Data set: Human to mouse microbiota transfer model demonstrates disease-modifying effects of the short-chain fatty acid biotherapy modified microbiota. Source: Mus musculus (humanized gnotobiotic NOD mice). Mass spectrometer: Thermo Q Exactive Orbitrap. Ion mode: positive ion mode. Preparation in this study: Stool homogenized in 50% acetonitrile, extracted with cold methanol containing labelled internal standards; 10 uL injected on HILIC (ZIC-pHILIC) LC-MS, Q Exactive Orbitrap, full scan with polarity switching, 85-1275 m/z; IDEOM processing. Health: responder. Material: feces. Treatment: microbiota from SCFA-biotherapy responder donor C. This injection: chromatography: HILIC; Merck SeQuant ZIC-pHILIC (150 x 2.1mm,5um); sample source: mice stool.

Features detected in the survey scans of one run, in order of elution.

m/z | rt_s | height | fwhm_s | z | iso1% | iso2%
300.144 | 642 | 2.2e6 | 45 | - | - | -
280.093 | 642 | 1.5e6 | 24 | - | - | -
354.207 | 642 | 1.1e6 | 24 | - | - | -
227.140 | 643 | 5.2e6 | 22 | - | - | -
597.146 | 643 | 1.6e6 | 32 | - | - | -
207.066 | 643 | 1.6e6 | 37 | - | - | -
331.100 | 643 | 1.2e6 | 51 | - | - | -
241.155 | 643 | 1.2e6 | 35 | - | - | -
222.113 | 643 | 1.1e6 | 22 | - | - | -
140.035 | 643 | 9.6e5 | 15 | - | - | -
263.132 | 644 | 1.7e6 | 48 | - | - | -
148.039 | 644 | 1.4e6 | 15 | - | - | -
310.129 | 644 | 1.4e6 | 32 | - | - | -
217.108 | 644 | 1.1e6 | 42 | - | - | -
250.144 | 644 | 1.1e6 | 12 | - | - | -
300.120 | 645 | 4.0e6 | 25 | - | - | -
254.138 | 645 | 3.0e6 | 15 | - | - | -
186.113 | 645 | 2.8e6 | 14 | - | - | -
181.059 | 645 | 2.7e6 | 12 | - | - | -
308.135 | 645 | 2.1e6 | 23 | - | - | -
144.081 | 645 | 1.6e6 | 13 | - | - | -
113.071 | 645 | 1.1e6 | 10 | - | - | -
210.113 | 645 | 1.1e6 | 26 | - | - | -
208.045 | 646 | 3.9e6 | 12 | - | - | -
222.134 | 646 | 3.7e6 | 15 | - | - | -
356.147 | 646 | 1.4e6 | 21 | - | - | -
193.142 | 646 | 1.4e6 | 45 | - | - | -
352.187 | 646 | 1.3e6 | 31 | - | - | -
208.029 | 647 | 4.5e6 | 7 | - | - | -
220.108 | 647 | 2.5e6 | 13 | - | - | -
265.119 | 647 | 2.2e6 | 26 | - | - | -
373.161 | 647 | 1.8e6 | 35 | - | - | -
208.136 | 647 | 1.3e6 | 13 | - | - | -
353.134 | 647 | 1.2e6 | 33 | - | - | -
115.050 | 647 | 1.1e6 | 11 | - | - | -
421.159 | 647 | 1.1e6 | 28 | - | - | -
340.124 | 647 | 1.1e6 | 27 | - | - | -
252.159 | 647 | 1.1e6 | 14 | - | - | -
280.140 | 648 | 4.8e6 | 25 | - | - | -
234.088 | 648 | 2.4e6 | 13 | - | - | -
312.107 | 648 | 2.2e6 | 46 | - | - | -
415.114 | 648 | 2.1e6 | 12 | - | - | -
144.045 | 648 | 1.8e6 | 15 | - | - | -
271.081 | 648 | 1.5e6 | 21 | - | - | -
165.076 | 648 | 1.3e6 | 17 | - | - | -
126.066 | 648 | 1.2e6 | 16 | - | - | -
333.115 | 648 | 1.2e6 | 25 | - | - | -
374.237 | 648 | 1.1e6 | 13 | - | - | -
291.085 | 648 | 1.0e6 | 16 | - | - | -
200.103 | 648 | 9.9e5 | 11 | - | - | -
186.088 | 648 | 9.6e5 | 9 | - | - | -
196.072 | 649 | 3.6e6 | 11 | - | - | -
498.124 | 649 | 3.1e6 | 10 | 1 | 34 | -
329.134 | 649 | 2.7e6 | 16 | - | - | -
367.150 | 649 | 1.7e6 | 11 | - | - | -
190.098 | 649 | 1.6e6 | 12 | - | - | -
188.129 | 649 | 1.5e6 | 31 | - | - | -
298.091 | 649 | 1.2e6 | 39 | - | - | -
249.109 | 649 | 1.1e6 | 10 | - | - | -
459.079 | 649 | 9.8e5 | 9 | - | - | -
244.129 | 650 | 5.2e6 | 19 | - | - | -
252.025 | 650 | 3.1e6 | 16 | - | - | -
134.060 | 650 | 2.5e6 | 15 | - | - | -
146.072 | 650 | 2.2e6 | 24 | - | - | -
219.106 | 650 | 1.3e6 | 25 | - | - | -
92.050 | 650 | 1.1e6 | 10 | - | - | -
371.181 | 650 | 1.1e6 | 6 | - | - | -
250.093 | 650 | 9.9e5 | 111 | - | - | -
190.042 | 650 | 9.5e5 | 12 | - | - | -
214.119 | 651 | 3.0e6 | 17 | - | - | -
246.017 | 651 | 1.9e6 | 15 | - | - | -
331.150 | 651 | 1.6e6 | 15 | - | - | -
116.050 | 651 | 1.6e6 | 14 | - | - | -
327.154 | 652 | 4.8e6 | 16 | - | - | -
272.125 | 652 | 4.0e6 | 60 | - | - | -
360.165 | 652 | 3.1e6 | 21 | - | - | -
349.152 | 652 | 2.5e6 | 14 | - | - | -
244.155 | 652 | 2.3e6 | 15 | - | - | -
233.113 | 652 | 1.4e6 | 30 | - | - | -
284.162 | 652 | 1.4e6 | 14 | - | - | -
351.155 | 652 | 1.4e6 | 54 | - | - | -
207.980 | 652 | 1.2e6 | 9 | - | - | -
175.072 | 652 | 1.0e6 | 32 | - | - | -
301.121 | 652 | 9.2e5 | 41 | - | - | -
259.114 | 652 | 9.1e5 | 28 | - | - | -
288.144 | 652 | 3.0e6 | 18 | - | - | -
232.082 | 652 | 2.3e6 | 24 | - | - | -
290.087 | 652 | 2.0e6 | 16 | - | - | -
262.093 | 652 | 2.0e6 | 34 | - | - | -
324.111 | 652 | 1.8e6 | 18 | - | - | -
138.044 | 652 | 1.3e6 | 15 | - | - | -
348.156 | 652 | 1.3e6 | 15 | - | - | -
355.150 | 652 | 1.2e6 | 45 | - | - | -
453.270 | 652 | 1.2e6 | 15 | - | - | -
508.143 | 652 | 1.1e6 | 17 | - | - | -
127.039 | 652 | 9.8e5 | 26 | - | - | -
175.079 | 653 | 4.6e6 | 12 | 2 | 18 | -
308.144 | 653 | 4.2e6 | 15 | - | - | -
227.128 | 653 | 4.0e6 | 17 | - | - | -
278.113 | 653 | 2.2e6 | 13 | - | - | -
